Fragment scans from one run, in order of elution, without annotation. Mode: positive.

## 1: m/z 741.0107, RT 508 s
737.4988 / 30;
709.4368 / 42;
651.3908 / 33;
593.3522 / 25;
535.3107 / 37;
447.2981 / 31;
389.2525 / 39;
233.1764 / 39;
186.1280 / 48;
175.1374 / 100;
157.1259 / 47;
117.0948 / 67;
103.0443 / 36;
99.0862 / 26

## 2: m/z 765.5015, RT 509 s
765.5000 / 100;
753.4609 / 4;
695.4164 / 4;
521.2936 / 3;
463.2515 / 4;
447.2940 / 4;
389.2533 / 4;
331.2100 / 3;
215.1489 / 3;
186.1286 / 4;
175.1372 / 5;
157.1078 / 5;
117.0955 / 9;
99.0858 / 3

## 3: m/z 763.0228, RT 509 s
759.5142 / 69;
753.4560 / 42;
521.2950 / 29;
463.2545 / 30;
447.2946 / 36;
405.2148 / 29;
389.2548 / 33;
233.1782 / 41;
186.1279 / 51;
175.1377 / 71;
157.1270 / 36;
157.1090 / 29;
117.0957 / 100;
103.0439 / 32

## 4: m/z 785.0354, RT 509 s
782.5319 / 22;
782.0284 / 48;
781.5278 / 100;
781.0283 / 34;
739.4428 / 12;
447.2950 / 11;
389.2526 / 10;
291.2220 / 11;
233.1782 / 16;
175.1377 / 30;
157.1077 / 12;
117.0956 / 35;
115.0809 / 14;
99.0846 / 13

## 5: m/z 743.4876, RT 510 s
743.4874 / 100;
651.3963 / 3;
593.3504 / 3;
505.3329 / 4;
477.2697 / 3;
447.2939 / 4;
419.2256 / 3;
389.2513 / 2;
233.1770 / 3;
186.1273 / 3;
175.1366 / 4;
117.0950 / 6;
103.0440 / 3;
99.0856 / 3

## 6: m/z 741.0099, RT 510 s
737.5020 / 41;
709.4302 / 50;
651.3951 / 36;
535.3123 / 34;
447.2927 / 33;
389.2533 / 44;
361.1827 / 32;
233.1788 / 56;
186.1280 / 39;
175.1369 / 62;
157.1087 / 31;
117.0954 / 100;
115.0800 / 40;
99.0855 / 48

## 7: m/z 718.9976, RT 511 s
607.3659 / 34;
549.3271 / 42;
491.2860 / 33;
447.2960 / 40;
433.2426 / 41;
389.2544 / 35;
375.1949 / 34;
233.1782 / 48;
186.1275 / 37;
175.1366 / 100;
157.1254 / 41;
157.1088 / 42;
117.0955 / 77;
103.0447 / 56

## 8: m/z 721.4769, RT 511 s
721.4745 / 100;
665.4050 / 3;
607.3674 / 2;
549.3267 / 3;
491.2796 / 2;
447.2902 / 3;
433.2431 / 3;
389.2529 / 3;
375.2035 / 2;
313.2008 / 3;
233.1805 / 3;
175.1363 / 5;
157.1069 / 3;
117.0954 / 6

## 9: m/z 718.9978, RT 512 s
665.4073 / 42;
607.3724 / 45;
491.2856 / 37;
447.2921 / 41;
433.2412 / 44;
233.1791 / 40;
186.1277 / 48;
179.1041 / 39;
175.1365 / 100;
157.1263 / 40;
157.1072 / 35;
117.0955 / 91;
108.0914 / 36;
103.0441 / 39

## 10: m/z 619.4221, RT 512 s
597.3399 / 29;
563.3751 / 30;
540.0059 / 38;
505.3320 / 37;
447.2979 / 55;
389.2505 / 56;
331.2161 / 46;
313.2026 / 37;
177.1163 / 33;
175.1384 / 83;
157.1278 / 49;
133.0899 / 30;
117.0949 / 100;
87.0487 / 37

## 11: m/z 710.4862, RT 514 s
708.4768 / 29;
707.4583 / 51;
607.3661 / 34;
491.2836 / 30;
433.2437 / 51;
375.2027 / 37;
233.1757 / 49;
175.1373 / 88;
161.0854 / 27;
157.1254 / 28;
117.0955 / 100;
115.0803 / 61;
99.0868 / 40;
89.0655 / 46

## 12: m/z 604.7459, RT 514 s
447.2953 / 44;
403.3574 / 28;
389.2546 / 44;
385.3480 / 100;
370.3564 / 42;
369.3534 / 90;
367.3401 / 45;
331.2102 / 39;
313.2013 / 26;
175.1364 / 40;
149.1380 / 32;
133.0916 / 29;
117.0957 / 89;
115.0816 / 28

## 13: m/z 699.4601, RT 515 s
699.4597 / 100;
679.4278 / 3;
670.9556 / 3;
670.4554 / 3;
621.3848 / 3;
505.3317 / 3;
505.3018 / 3;
447.2607 / 3;
389.2486 / 3;
389.2185 / 3;
233.1756 / 3;
186.1281 / 3;
175.1371 / 5;
117.0958 / 7

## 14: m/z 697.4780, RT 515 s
679.4254 / 37;
670.9666 / 31;
621.3793 / 37;
505.2995 / 33;
447.2880 / 31;
447.2570 / 38;
389.2502 / 38;
389.2164 / 38;
233.1768 / 50;
175.1371 / 81;
157.1263 / 51;
133.0898 / 32;
117.0959 / 100;
99.0856 / 35

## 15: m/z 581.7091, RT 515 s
581.7071 / 100;
570.3513 / 8;
563.3777 / 8;
505.3341 / 12;
447.2952 / 16;
389.2555 / 13;
371.2382 / 9;
363.1637 / 8;
331.2123 / 12;
175.1367 / 13;
157.1255 / 10;
157.1065 / 8;
117.0948 / 17;
103.0439 / 12

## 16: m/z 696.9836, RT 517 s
693.4695 / 47;
621.3828 / 49;
563.3454 / 45;
505.2972 / 52;
447.2636 / 56;
389.2469 / 48;
389.2185 / 45;
233.1775 / 52;
186.1277 / 56;
175.1346 / 93;
157.1086 / 56;
133.0900 / 45;
117.0960 / 100;
117.0589 / 49

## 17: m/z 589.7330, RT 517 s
567.3405 / 58;
505.3285 / 58;
469.2921 / 37;
447.2957 / 100;
440.2690 / 51;
393.2122 / 63;
389.2505 / 62;
331.2130 / 52;
313.1999 / 45;
233.1768 / 41;
175.1371 / 73;
133.0898 / 38;
117.0958 / 89;
89.0658 / 37

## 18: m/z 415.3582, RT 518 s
205.1256 / 7;
192.1141 / 3;
191.1097 / 17;
177.0941 / 8;
165.0963 / 3;
152.0841 / 16;
151.0799 / 100;
123.0863 / 6

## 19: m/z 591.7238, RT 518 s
591.7220 / 100;
589.3710 / 5;
563.3769 / 7;
505.3356 / 10;
451.2506 / 5;
447.2976 / 17;
411.2491 / 5;
393.2143 / 6;
389.2527 / 13;
331.2137 / 6;
313.2036 / 10;
175.1360 / 10;
133.0918 / 5;
117.0946 / 11

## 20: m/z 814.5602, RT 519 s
811.0514 / 28;
797.4900 / 28;
739.4360 / 29;
681.3986 / 25;
447.2957 / 24;
391.1989 / 24;
389.2544 / 25;
371.2441 / 22;
233.1769 / 35;
186.1298 / 27;
175.1364 / 46;
157.1255 / 31;
157.1096 / 28;
117.0954 / 100

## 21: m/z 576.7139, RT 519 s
576.7104 / 100;
563.3793 / 7;
505.3309 / 16;
447.2884 / 18;
418.2561 / 6;
389.2541 / 16;
371.2426 / 6;
349.1852 / 8;
331.2126 / 10;
313.1990 / 12;
177.1162 / 8;
175.1370 / 11;
133.0925 / 8;
117.0972 / 15

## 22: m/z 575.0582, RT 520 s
563.3765 / 50;
523.3074 / 34;
447.2917 / 100;
389.2528 / 88;
371.2424 / 43;
349.1867 / 53;
331.2071 / 48;
313.2028 / 41;
175.1379 / 40;
157.1261 / 32;
133.0907 / 49;
117.0954 / 87;
99.0869 / 32;
81.0368 / 37

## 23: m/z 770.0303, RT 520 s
767.4765 / 44;
709.4357 / 36;
651.3907 / 38;
593.3498 / 37;
477.2682 / 34;
389.2525 / 42;
233.1778 / 48;
186.1275 / 36;
175.1366 / 90;
157.1259 / 38;
157.1083 / 50;
117.0962 / 100;
103.0434 / 37;
99.0851 / 48

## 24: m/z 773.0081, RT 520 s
773.0095 / 100;
767.4772 / 5;
709.4329 / 3;
651.3922 / 3;
505.3394 / 3;
447.2950 / 5;
419.2306 / 3;
389.2512 / 4;
361.1864 / 3;
233.1776 / 4;
186.1280 / 5;
175.1372 / 6;
157.1062 / 3;
117.0962 / 8

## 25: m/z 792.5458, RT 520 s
753.4609 / 35;
637.3789 / 33;
579.3376 / 34;
521.2914 / 34;
505.3387 / 34;
447.2948 / 48;
389.2509 / 47;
233.1785 / 58;
186.1279 / 32;
175.1364 / 100;
157.1065 / 46;
117.0956 / 91;
115.0806 / 38;
103.0451 / 46

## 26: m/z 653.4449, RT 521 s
650.4216 / 46;
595.3964 / 44;
535.3495 / 26;
505.3324 / 36;
463.2863 / 41;
447.2906 / 42;
389.2508 / 34;
177.1161 / 25;
175.1380 / 44;
144.0820 / 31;
133.0916 / 78;
117.0974 / 100;
99.0860 / 39;
89.0643 / 41

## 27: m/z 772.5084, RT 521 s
772.5087 / 100;
767.4785 / 3;
651.3889 / 3;
593.3514 / 3;
535.3068 / 3;
505.3364 / 3;
447.2965 / 4;
419.2287 / 3;
389.2515 / 3;
186.1291 / 3;
175.1370 / 5;
157.1065 / 3;
117.0958 / 7;
103.0438 / 3

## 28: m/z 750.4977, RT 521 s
750.4958 / 100;
748.4979 / 4;
748.1583 / 8;
747.8173 / 11;
747.4857 / 9;
723.4536 / 4;
665.4141 / 4;
505.3347 / 3;
447.2936 / 4;
389.2537 / 3;
175.1372 / 6;
157.1080 / 3;
117.0965 / 6;
103.0444 / 3

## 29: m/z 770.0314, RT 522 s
767.4732 / 37;
651.3959 / 33;
535.3110 / 39;
447.2922 / 37;
419.2302 / 36;
233.1786 / 76;
205.1117 / 35;
175.1380 / 72;
157.1274 / 46;
157.1074 / 40;
117.0958 / 100;
108.0907 / 37;
99.0865 / 41;
87.0493 / 32

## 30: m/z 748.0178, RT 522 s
745.5131 / 73;
745.1804 / 94;
744.8506 / 91;
607.3643 / 45;
549.3272 / 57;
505.3375 / 45;
491.2868 / 49;
447.2932 / 65;
433.2431 / 47;
389.2510 / 69;
233.1765 / 54;
175.1380 / 97;
117.0958 / 100;
99.0858 / 48

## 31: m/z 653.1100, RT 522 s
650.4243 / 41;
649.7523 / 40;
641.3741 / 42;
621.4224 / 41;
506.3104 / 46;
505.3348 / 64;
447.2887 / 69;
233.1799 / 45;
188.1100 / 49;
177.1153 / 52;
175.1381 / 87;
133.0900 / 100;
117.0961 / 99;
87.0514 / 41

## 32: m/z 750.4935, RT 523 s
750.4941 / 100;
748.4874 / 4;
748.1507 / 5;
747.8168 / 11;
747.4881 / 8;
723.4481 / 3;
665.4070 / 3;
607.3637 / 3;
491.2820 / 3;
447.2946 / 4;
389.2498 / 3;
175.1369 / 6;
157.1080 / 3;
117.0956 / 5

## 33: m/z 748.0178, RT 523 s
745.8552 / 42;
745.5155 / 83;
745.1772 / 61;
744.8428 / 60;
665.4042 / 44;
491.2802 / 47;
433.2414 / 53;
389.2549 / 55;
233.1775 / 44;
186.1283 / 51;
175.1372 / 100;
157.1096 / 45;
117.0950 / 85;
99.0857 / 50

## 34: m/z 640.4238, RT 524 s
640.4210 / 100;
638.0726 / 6;
563.3762 / 6;
505.3353 / 8;
447.2918 / 15;
389.2518 / 10;
371.2386 / 5;
313.2014 / 5;
233.1791 / 5;
177.1138 / 5;
175.1364 / 13;
117.0961 / 15;
115.0805 / 5;
99.0853 / 7

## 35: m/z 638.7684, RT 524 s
621.4233 / 69;
597.3462 / 60;
539.3110 / 51;
505.3318 / 67;
481.2638 / 44;
447.2961 / 68;
389.2533 / 66;
371.2406 / 55;
175.1359 / 100;
157.1282 / 50;
144.0819 / 44;
133.0904 / 73;
117.0970 / 99;
89.0652 / 75

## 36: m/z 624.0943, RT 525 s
622.0294 / 100;
621.4153 / 24;
611.3614 / 23;
505.3342 / 25;
447.2930 / 45;
437.2390 / 21;
389.2540 / 36;
313.2026 / 23;
177.1171 / 21;
175.1370 / 47;
133.0903 / 29;
117.0955 / 73;
115.0800 / 20;
99.0851 / 23

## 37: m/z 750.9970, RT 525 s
750.9952 / 100;
748.1518 / 8;
747.8191 / 9;
747.4835 / 8;
665.4137 / 4;
607.3632 / 4;
505.3319 / 4;
447.2931 / 6;
389.2526 / 4;
233.1782 / 4;
186.1283 / 4;
175.1358 / 7;
157.1271 / 5;
117.0954 / 6

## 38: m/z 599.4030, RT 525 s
597.0600 / 29;
596.7272 / 51;
596.3921 / 100;
596.0559 / 89;
505.3333 / 27;
447.2914 / 38;
389.2521 / 35;
363.1644 / 25;
313.2023 / 24;
233.1772 / 22;
175.1375 / 34;
133.0907 / 27;
117.0942 / 34;
103.0430 / 24

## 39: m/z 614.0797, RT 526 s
612.0684 / 6;
611.7324 / 24;
611.4039 / 56;
611.0690 / 100;
610.7331 / 67;
447.2937 / 10;
389.2484 / 9;
313.1986 / 8;
233.1807 / 6;
177.1146 / 6;
175.1351 / 8;
133.0900 / 6;
117.0955 / 17;
115.0789 / 6

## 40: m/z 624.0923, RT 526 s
622.0274 / 100;
621.4139 / 43;
611.3604 / 26;
563.3724 / 30;
553.3182 / 24;
505.3374 / 49;
447.2983 / 46;
389.2519 / 47;
313.2013 / 26;
233.1790 / 25;
177.1165 / 24;
175.1373 / 39;
133.0906 / 28;
117.0959 / 69

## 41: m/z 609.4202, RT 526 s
606.3934 / 74;
567.3417 / 49;
505.3382 / 78;
451.2521 / 51;
447.2874 / 94;
393.2096 / 59;
389.2534 / 83;
313.2025 / 50;
175.1372 / 100;
157.1238 / 62;
133.0904 / 92;
117.0960 / 84;
99.0854 / 63;
89.0656 / 68

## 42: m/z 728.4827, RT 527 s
728.4813 / 100;
703.7999 / 3;
699.4838 / 3;
679.4291 / 3;
505.3047 / 4;
447.2921 / 4;
447.2633 / 3;
389.2534 / 3;
233.1791 / 3;
186.1265 / 2;
175.1366 / 6;
157.1264 / 3;
117.0961 / 8;
115.0799 / 3

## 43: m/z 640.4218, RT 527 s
640.4207 / 100;
638.7203 / 6;
637.4019 / 5;
597.3474 / 6;
563.3789 / 8;
539.3083 / 6;
505.3362 / 10;
447.2910 / 11;
389.2524 / 12;
313.2009 / 5;
233.1782 / 6;
175.1369 / 14;
133.0897 / 7;
117.0948 / 15

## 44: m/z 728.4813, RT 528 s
728.4806 / 100;
621.3848 / 3;
563.3389 / 4;
505.3016 / 3;
447.2558 / 4;
389.2551 / 4;
389.2165 / 4;
233.1780 / 3;
186.1286 / 3;
175.1368 / 6;
157.1256 / 3;
157.1082 / 3;
117.0946 / 6;
117.0600 / 3

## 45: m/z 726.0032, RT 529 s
699.4871 / 37;
505.3299 / 46;
447.2884 / 49;
447.2600 / 44;
389.2479 / 52;
331.2090 / 34;
233.1775 / 45;
186.1267 / 35;
175.1365 / 85;
157.1259 / 54;
117.0956 / 100;
117.0583 / 44;
115.0805 / 37;
99.0871 / 37

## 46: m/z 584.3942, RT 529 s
582.8704 / 24;
582.3676 / 46;
582.0491 / 53;
581.7155 / 100;
581.3830 / 82;
563.3730 / 11;
505.3372 / 15;
447.2935 / 21;
389.2543 / 14;
299.1424 / 44;
175.1378 / 13;
133.0901 / 11;
117.0960 / 20;
87.0493 / 12

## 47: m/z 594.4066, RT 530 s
592.3869 / 41;
581.3520 / 47;
563.3758 / 64;
505.3317 / 73;
448.2993 / 33;
447.2931 / 75;
389.2505 / 83;
349.1856 / 41;
331.2143 / 33;
175.1383 / 68;
157.1287 / 43;
133.0906 / 42;
117.0950 / 100;
115.0807 / 42

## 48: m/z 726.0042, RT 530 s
722.9898 / 47;
722.4940 / 100;
679.4208 / 32;
621.3832 / 32;
447.2654 / 40;
389.2545 / 40;
331.2137 / 26;
313.2019 / 37;
233.1788 / 46;
175.1374 / 76;
157.1269 / 46;
157.1088 / 43;
117.0969 / 96;
117.0602 / 36

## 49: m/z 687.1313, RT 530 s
684.4370 / 41;
684.1176 / 29;
629.7586 / 60;
629.4299 / 46;
623.3968 / 26;
621.4203 / 25;
447.2960 / 32;
233.1742 / 35;
177.1155 / 38;
175.1378 / 56;
133.0910 / 82;
117.0962 / 100;
99.0866 / 37;
89.0650 / 29

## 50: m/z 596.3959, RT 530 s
596.3935 / 100;
581.3504 / 8;
563.3737 / 13;
523.3152 / 6;
505.3318 / 14;
447.2927 / 15;
389.2506 / 17;
349.1852 / 8;
331.2108 / 7;
313.1970 / 9;
175.1383 / 9;
133.0904 / 7;
117.0958 / 14;
87.0502 / 5

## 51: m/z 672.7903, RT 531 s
670.9620 / 71;
670.4556 / 100;
669.9520 / 21;
669.4469 / 24;
447.2898 / 7;
177.1165 / 10;
175.1365 / 7;
144.0823 / 8;
133.0902 / 19;
117.0959 / 12;
115.0805 / 6;
99.0867 / 8;
89.0648 / 11;
87.0493 / 9

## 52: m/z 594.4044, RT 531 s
581.3523 / 35;
563.3737 / 35;
523.3066 / 39;
505.3303 / 91;
447.2899 / 100;
407.2306 / 30;
390.2549 / 31;
389.2512 / 94;
349.1856 / 40;
331.2117 / 40;
313.2015 / 33;
175.1364 / 68;
157.1254 / 33;
117.0954 / 91

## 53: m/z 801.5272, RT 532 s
801.5283 / 100;
767.4749 / 4;
709.4362 / 4;
651.3921 / 4;
593.3544 / 3;
535.3107 / 3;
447.2929 / 5;
389.2531 / 4;
186.1266 / 4;
175.1366 / 5;
157.1255 / 4;
157.1094 / 3;
117.0954 / 7;
103.0447 / 4

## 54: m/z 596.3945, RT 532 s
596.3909 / 100;
581.3498 / 9;
563.3710 / 7;
505.3335 / 13;
476.3018 / 6;
447.2916 / 20;
407.2246 / 7;
389.2459 / 18;
371.2424 / 6;
331.2075 / 10;
313.2034 / 8;
233.1785 / 5;
175.1359 / 10;
117.0947 / 16

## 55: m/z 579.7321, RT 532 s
563.3730 / 43;
512.3248 / 47;
505.3344 / 70;
454.2871 / 46;
448.2965 / 35;
447.2929 / 100;
389.2544 / 86;
371.2442 / 38;
313.1996 / 47;
175.1373 / 73;
157.1281 / 40;
133.0897 / 49;
117.0954 / 50;
87.0501 / 36

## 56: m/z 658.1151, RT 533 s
655.4332 / 37;
600.4015 / 34;
447.2868 / 49;
389.2524 / 47;
233.1772 / 36;
177.1176 / 42;
175.1369 / 76;
157.1270 / 47;
144.0826 / 36;
133.0894 / 86;
117.0959 / 100;
115.0810 / 65;
99.0858 / 56;
89.0645 / 34

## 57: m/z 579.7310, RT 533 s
563.3785 / 54;
505.3328 / 58;
483.3008 / 33;
454.2887 / 39;
447.2967 / 86;
390.2567 / 32;
389.2526 / 83;
363.1977 / 35;
331.2121 / 45;
313.1988 / 39;
299.1402 / 81;
233.1769 / 40;
175.1379 / 70;
117.0960 / 100

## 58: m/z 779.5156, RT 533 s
779.5153 / 100;
723.4488 / 3;
665.4100 / 3;
607.3705 / 4;
549.3260 / 3;
505.3321 / 3;
447.2950 / 5;
433.2412 / 2;
389.2546 / 4;
233.1761 / 3;
186.1274 / 4;
175.1366 / 6;
157.1084 / 3;
117.0968 / 6

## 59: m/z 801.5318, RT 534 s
801.5281 / 100;
767.4810 / 3;
709.4326 / 5;
651.3962 / 4;
563.3760 / 3;
505.3333 / 3;
447.2927 / 5;
389.2510 / 4;
233.1767 / 5;
186.1265 / 4;
175.1367 / 6;
157.1095 / 4;
117.0959 / 8;
115.0795 / 3

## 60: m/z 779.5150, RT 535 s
779.5161 / 100;
723.4593 / 4;
665.4078 / 3;
607.3719 / 3;
505.3349 / 4;
491.2815 / 3;
447.2937 / 4;
389.2521 / 4;
233.1791 / 4;
186.1276 / 3;
175.1372 / 7;
157.1265 / 3;
117.0966 / 7;
103.0453 / 3

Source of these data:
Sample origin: Mus musculus
Mass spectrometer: impact
Study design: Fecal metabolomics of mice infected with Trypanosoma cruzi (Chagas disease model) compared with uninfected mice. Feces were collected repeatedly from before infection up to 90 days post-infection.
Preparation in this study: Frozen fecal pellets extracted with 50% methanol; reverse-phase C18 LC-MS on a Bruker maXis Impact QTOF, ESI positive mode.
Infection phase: post
Material: feces
Health: Chagas disease (infected)
Method: LC-MS C18 positive ESI, maXis Impact
Latitude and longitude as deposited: 32.84 N, 117.26 W
Treatment: Trypanosoma cruzi infection (CL+Luc)
Time: day 90 post-infection
Extract: 50% methanol
Repository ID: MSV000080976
